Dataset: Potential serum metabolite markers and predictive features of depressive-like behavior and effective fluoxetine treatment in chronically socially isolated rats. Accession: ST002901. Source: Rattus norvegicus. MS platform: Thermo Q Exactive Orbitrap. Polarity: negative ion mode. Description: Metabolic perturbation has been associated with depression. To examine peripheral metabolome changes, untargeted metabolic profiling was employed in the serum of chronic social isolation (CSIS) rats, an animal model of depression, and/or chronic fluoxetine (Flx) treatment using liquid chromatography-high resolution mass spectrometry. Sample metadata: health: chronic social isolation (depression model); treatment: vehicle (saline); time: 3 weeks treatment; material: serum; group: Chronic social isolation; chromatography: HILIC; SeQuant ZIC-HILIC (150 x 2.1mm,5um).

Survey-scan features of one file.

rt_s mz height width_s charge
1094 180.8795 7.8e3 70 -
1097 114.9912 2.0e4 474 -
1097 224.0779 1.4e4 33 -
1097 80.9172 1.1e4 497 -
1100 117.9300 2.3e4 378 -
1100 119.0555 7.6e3 56 -
1104 115.0221 1.5e4 106 -
1104 337.0128 1.1e4 150 -
1104 300.9627 9.2e3 143 -
1104 346.9682 7.8e3 119 -
1107 89.0474 5.9e4 20 -
1107 89.0340 3.3e4 67 -
1107 87.0081 2.1e4 20 -
1107 246.1460 1.9e4 13 -
1107 197.0228 1.2e4 110 -
1107 319.2277 9.4e3 93 -
1107 118.9675 9.0e3 113 -
1114 103.0411 4.7e5 143 -
1114 73.9707 8.1e4 474 -
1114 146.9624 2.6e4 20 -
1114 86.0253 1.1e4 362 -
1114 162.0206 9.3e3 179 -
1117 75.0090 3.9e5 33 -
1117 160.8430 3.4e5 93 -
1117 89.0025 6.9e4 93 -
1117 163.9092 1.3e4 86 -
1117 147.9431 1.1e4 222 -
1117 78.9191 1.0e4 76 -
1117 123.0213 9.5e3 132 -
1120 89.0166 4.0e4 27 -
1120 118.0173 1.0e4 116 -
1124 89.0223 2.8e5 47 -
1127 61.9883 4.7e5 13 -
1127 89.0474 5.9e4 33 -
1127 129.0204 1.9e4 13 -
1130 91.0293 2.1e5 63 -
1130 91.0031 3.7e4 23 -
1130 77.0157 1.4e4 40 -
1130 302.9419 1.0e4 166 -
1134 101.0254 2.6e5 13 -
1134 139.0048 1.0e4 216 -
1137 269.0253 1.5e4 150 -
1140 112.9827 1.8e4 33 -
1140 95.0258 1.3e4 93 -
1140 94.9815 9.2e3 212 -
1144 91.0013 2.1e4 249 -
1144 77.0156 1.4e4 43 -
1144 173.9633 1.0e4 66 -
1144 129.9609 9.2e3 90 -
1144 580.2784 8.3e3 46 -
1144 172.9865 7.6e3 40 -
1144 394.8905 7.6e3 146 -
1147 137.0255 7.1e4 441 1
1147 89.0474 6.2e4 27 -
1147 89.0336 5.8e4 10 -
1147 146.9842 5.5e4 186 -
1147 89.0158 3.9e4 40 -
1147 115.0162 2.4e4 560 -
1147 315.2037 7.8e3 20 -
1147 262.9107 7.3e3 50 -
1150 75.0090 3.9e5 40 -
1150 129.0570 3.0e5 63 1
1150 117.0571 1.1e5 538 -
1150 120.9025 8.8e4 119 -
1150 112.9911 1.9e4 73 -
1150 68.9957 1.7e4 236 -
1150 240.9469 8.9e3 66 -
1150 178.8439 8.0e3 133 -
1154 129.0205 2.4e4 26 -
1154 112.9836 1.4e4 66 -
1160 116.9084 2.6e5 43 -
1160 118.9054 2.6e5 43 -
1160 86.0002 1.3e5 33 -
1160 71.0139 7.9e4 40 -
1160 232.9756 1.8e4 129 -
1160 112.9831 1.7e4 93 -
1160 171.1036 1.5e4 414 -
1160 170.9451 1.3e4 119 -
1160 306.9189 1.1e4 73 -
1164 61.9882 4.7e5 37 -
1164 243.9680 4.4e4 173 -
1164 164.8919 1.4e4 66 -
1164 185.0826 9.6e3 106 -
1164 368.9499 8.8e3 139 -
1164 303.2328 8.7e3 219 -
1164 125.0368 7.4e3 156 -
1167 129.0571 2.9e5 23 -
1167 89.0025 5.8e4 30 -
1167 176.9259 7.9e3 113 -
1170 118.9054 2.4e5 20 -
1170 89.0278 2.1e5 53 -
1170 185.8665 9.5e3 100 -
1170 186.0464 7.3e3 23 -
1180 86.0002 1.3e5 17 -
1183 89.0473 5.9e4 36 -
1183 136.0415 1.3e4 650 -
1187 135.0771 1.5e4 215 -
1190 118.9054 2.5e5 36 -
1190 77.0156 1.2e4 17 -
1193 75.0090 3.7e5 53 -
1193 129.0207 2.6e4 119 -
1193 191.9293 1.8e4 106 -
1197 206.9732 1.8e4 288 -
1197 354.9572 1.7e4 76 -
1197 88.0412 8.9e3 79 -
1200 89.0029 6.2e4 40 -
1200 174.9478 1.9e4 27 -
1200 388.8739 1.2e4 36 -
1200 139.0160 7.3e3 322 -
1203 129.0570 3.1e5 43 -
1203 242.9435 7.4e4 40 -
1203 191.9470 2.8e4 46 -
1203 112.9910 1.7e4 26 -
1203 235.9728 1.0e4 89 -
1203 440.8887 8.8e3 36 -
1203 174.8658 8.5e3 76 -
1207 118.9675 9.9e4 36 -
1207 178.9498 9.0e4 40 -
1207 170.8718 7.7e4 66 -
1207 128.8794 6.1e4 89 -
1207 320.8862 5.2e4 40 -
1207 372.9015 2.1e4 33 -
1207 318.9068 1.7e4 50 -
1207 416.9274 1.7e4 33 -
1207 130.9669 1.7e4 40 -
1207 484.9147 9.1e3 43 -
1207 141.9136 8.6e3 80 -
1210 146.9624 4.3e5 33 1
1210 218.9827 2.3e5 46 1
1210 304.9140 1.1e5 26 -
1210 188.9725 9.3e4 36 -
1210 164.9282 4.8e4 40 -
1210 89.0153 3.9e4 46 -
1210 348.9401 3.8e4 33 -
1210 197.8905 2.4e4 103 -
1210 310.9309 2.1e4 53 -
1210 143.0724 2.1e4 381 -
1210 150.9551 9.5e3 43 -
1210 178.8441 8.5e3 23 -
1210 199.8875 7.8e3 93 -
1210 378.9181 7.4e3 80 -
1210 124.8868 7.4e3 23 -
1213 61.9882 4.0e5 13 -
1213 126.8823 9.7e4 60 -
1213 172.8686 4.6e4 116 -
1213 89.0343 3.3e4 30 -
1213 166.9252 1.6e4 43 -
1213 130.8763 1.3e4 40 -
1213 221.9928 9.9e3 43 -
1217 86.0002 1.3e5 50 -
1217 131.0725 1.0e5 235 -
1217 286.9696 5.0e4 66 -
1217 263.0084 3.1e4 60 -
1217 174.9634 2.2e4 40 -
1217 330.9959 2.2e4 86 -
1217 460.9538 1.3e4 36 -
1217 392.9665 1.3e4 33 -
1217 155.0724 8.7e3 149 -
1217 171.9873 8.7e3 192 -
1217 318.9296 8.4e3 26 -
1217 216.9671 8.2e3 50 -
1217 118.0605 7.9e3 331 -
1220 89.0474 6.0e4 53 -
1220 192.9333 1.2e4 146 -
1220 174.9671 1.1e4 30 -
1220 193.8778 8.9e3 60 -
1220 386.8945 8.7e3 70 -
1220 182.9467 8.7e3 26 -
1220 422.9449 8.6e3 66 -
1220 74.0249 8.5e3 119 -
1223 208.9540 1.7e4 50 -
1223 191.1084 7.7e3 93 -
1223 221.0308 7.5e3 53 -
1226 216.8944 2.8e4 434 -
1226 398.9834 1.1e4 83 -
1226 247.8716 9.7e3 206 -
1226 146.0372 8.0e3 36 -
1226 190.9882 7.9e3 43 -
1230 101.0254 1.8e5 36 -
1230 214.8977 4.3e4 444 -
1230 89.0342 3.5e4 17 -
1230 182.8973 1.1e4 66 -
1230 108.0468 9.0e3 205 -
1230 580.2788 7.4e3 23 -
1233 89.0018 3.7e4 33 -
1233 186.9547 8.2e3 60 -
1240 188.9339 5.4e4 508 -
1240 203.9372 2.5e4 666 -
1240 77.0156 1.4e4 23 -
1240 176.9259 9.6e3 288 -
1240 152.0363 7.5e3 388 -
1243 61.9882 4.5e5 13 -
1243 116.9085 2.4e5 56 -
1243 135.0311 2.9e4 298 -
1243 176.8440 1.2e4 40 -
1250 160.8430 4.0e5 23 -
1250 89.0475 5.3e4 33 -
1250 352.8535 2.0e4 17 -
1250 334.8632 7.5e3 76 -
1253 75.0090 3.6e5 43 -
